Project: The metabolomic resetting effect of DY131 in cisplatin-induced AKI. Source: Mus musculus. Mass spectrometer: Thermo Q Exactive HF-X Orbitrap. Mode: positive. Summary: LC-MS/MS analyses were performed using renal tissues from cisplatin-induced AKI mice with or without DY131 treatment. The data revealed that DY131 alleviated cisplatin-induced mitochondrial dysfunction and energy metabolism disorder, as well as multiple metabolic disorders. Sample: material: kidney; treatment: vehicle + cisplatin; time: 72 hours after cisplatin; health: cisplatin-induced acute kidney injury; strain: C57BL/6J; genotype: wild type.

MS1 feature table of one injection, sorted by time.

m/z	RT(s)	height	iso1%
182.0	344	8.4e4	-
298.8	344	4.5e4	-
79.0	344	2.0e4	-
94.1	345	5.5e4	-
226.2	345	4.8e4	-
108.1	345	4.6e4	-
279.2	345	3.4e4	-
228.2	345	2.2e4	-
241.2	346	1.5e5	-
306.0	346	3.5e4	-
158.1	346	8.3e4	-
153.1	346	5.8e4	-
199.0	346	5.6e4	-
129.1	346	5.0e4	-
225.2	346	3.9e4	-
180.0	346	2.5e4	-
165.1	347	4.0e5	14
229.2	347	2.9e5	-
208.2	347	1.9e5	-
83.1	347	1.6e5	-
270.2	347	9.9e4	-
188.1	347	9.1e4	-
320.2	347	4.3e4	-
293.1	347	3.4e4	-
106.1	347	3.2e4	-
157.1	348	2.6e5	-
197.1	348	5.9e4	-
217.1	349	1.5e5	-
325.1	349	3.2e4	-
268.1	350	1.1e5	-
269.1	350	5.7e4	-
292.1	350	3.2e4	-
98.1	351	1.5e5	-
177.1	351	8.7e4	-
236.1	351	3.8e4	-
159.2	352	1.7e5	-
201.1	352	1.0e5	-
257.1	352	7.8e4	-
84.1	353	2.3e5	-
100.1	353	1.3e5	-
169.3	353	7.6e4	-
195.0	353	3.7e4	-
117.1	354	1.6e5	-
256.1	354	1.5e5	-
228.1	354	1.4e5	-
179.0	354	2.4e4	-
200.1	355	1.0e5	-
267.1	355	8.7e4	-
186.1	356	3.4e5	-
208.2	356	2.1e5	-
132.9	356	5.5e4	-
255.1	356	2.6e4	-
430.1	356	2.2e4	-
322.2	356	1.7e4	-
261.1	356	1.6e4	-
148.0	357	3.0e5	-
97.1	357	1.7e5	-
168.1	357	1.1e5	-
216.1	357	9.0e4	-
207.1	357	8.6e4	-
310.1	357	4.1e4	-
74.0	357	3.2e4	-
327.2	357	2.0e4	-
124.1	358	1.2e5	-
145.1	358	1.0e5	-
301.2	358	3.8e4	-
328.2	358	1.7e4	-
251.1	358	1.6e4	-
141.1	359	2.2e5	-
230.2	359	1.4e5	-
89.1	359	6.7e4	-
106.1	359	4.8e4	-
419.3	359	2.8e4	-
87.1	360	2.3e5	-
256.1	360	1.2e5	-
176.1	360	6.2e4	-
163.1	360	4.5e4	-
219.1	360	1.5e4	-
112.0	361	2.5e5	-
137.1	361	1.7e5	-
178.1	361	1.2e5	-
125.1	361	1.0e5	-
242.1	361	3.9e4	-
281.1	361	3.0e4	-
197.1	361	1.7e4	-
128.1	362	2.4e5	-
129.1	362	1.9e5	-
121.1	362	1.8e5	-
182.1	362	1.5e5	-
143.1	362	1.4e5	-
96.0	362	9.0e4	-
288.3	362	5.1e4	-
185.1	362	2.7e4	-
142.1	362	2.7e4	-
107.1	362	1.3e4	-
190.1	363	2.2e5	-
101.1	363	1.5e5	-
105.1	363	1.4e5	-
189.1	363	4.5e4	-
149.1	363	3.1e4	-
432.2	363	2.6e4	-
290.2	364	5.5e4	-
154.0	364	3.3e4	-
273.1	364	2.5e4	-
335.1	364	2.4e4	-
202.1	364	2.1e4	-
103.1	364	4.0e5	-
316.2	364	3.2e5	-
198.1	364	3.2e5	9
87.0	364	2.3e5	-
241.1	364	1.7e5	-
289.2	364	1.2e5	-
92.0	364	8.2e4	-
223.0	364	5.9e4	-
237.2	364	5.2e4	-
139.1	364	4.4e4	-
233.9	364	2.4e4	-
296.1	364	2.0e4	-
180.1	364	1.6e4	-
208.2	365	2.3e5	-
203.1	365	2.2e5	-
83.1	365	1.8e5	-
215.1	365	1.2e5	-
226.2	365	9.5e4	-
163.1	365	6.7e4	-
113.1	365	6.3e4	-
256.3	365	6.1e4	-
259.1	365	5.7e4	-
81.0	365	5.0e4	-
225.2	365	3.7e4	-
294.2	365	2.4e4	-
221.1	365	1.4e4	-
469.1	366	1.5e5	-
243.1	366	1.4e5	-
276.1	366	9.4e4	-
214.1	366	7.9e4	-
213.1	366	7.0e4	-
244.1	366	5.2e4	-
239.1	366	2.9e4	-
186.1	367	1.1e5	-
173.1	367	1.0e5	-
453.1	367	7.4e4	-
144.0	368	1.9e5	-
86.1	368	9.8e4	-
192.0	370	1.8e5	-
322.0	371	2.9e5	-
80.0	372	6.5e4	-
586.9	373	3.9e5	-
166.0	373	3.0e5	-
541.0	373	1.8e5	-
356.9	374	3.6e5	-
380.9	375	2.9e5	-
103.0	375	3.8e5	-
261.1	375	3.8e5	-
140.0	375	1.4e5	-
85.0	375	3.8e4	-
233.1	376	2.7e5	-
161.5	376	2.1e5	-
204.1	377	4.0e5	-
100.1	377	1.2e5	-
126.1	377	1.2e5	-
178.1	377	9.2e4	-
245.1	378	1.5e5	-
160.1	378	7.7e4	-
250.1	378	5.7e4	-
108.1	379	2.3e5	-
241.2	379	1.9e5	-
344.0	379	5.0e4	-
407.2	380	3.4e5	-
165.0	380	2.1e5	-
141.1	380	1.8e5	-
181.2	380	2.5e4	-
536.2	380	2.2e4	-
175.1	381	3.4e5	-
208.2	381	2.4e5	-
87.1	381	2.3e5	-
127.1	381	1.0e5	-
177.1	381	1.0e5	-
251.1	381	9.8e4	-
226.2	381	8.8e4	-
273.1	381	7.2e4	-
266.1	381	6.7e4	-
234.1	381	5.9e4	-
83.1	382	3.2e5	-
199.1	382	1.0e5	-
252.1	383	7.7e4	-
199.1	384	2.2e5	-
165.0	384	1.9e5	-
197.1	384	1.6e5	-
143.1	384	1.4e5	-
380.2	384	1.0e5	-
212.1	384	6.4e4	-
267.1	384	4.3e4	-
566.2	384	3.6e4	-
289.1	384	3.1e4	-
244.1	385	3.0e5	-
278.1	385	2.8e5	-
76.0	385	2.8e5	-
367.1	385	2.4e5	25
243.1	385	1.3e5	-
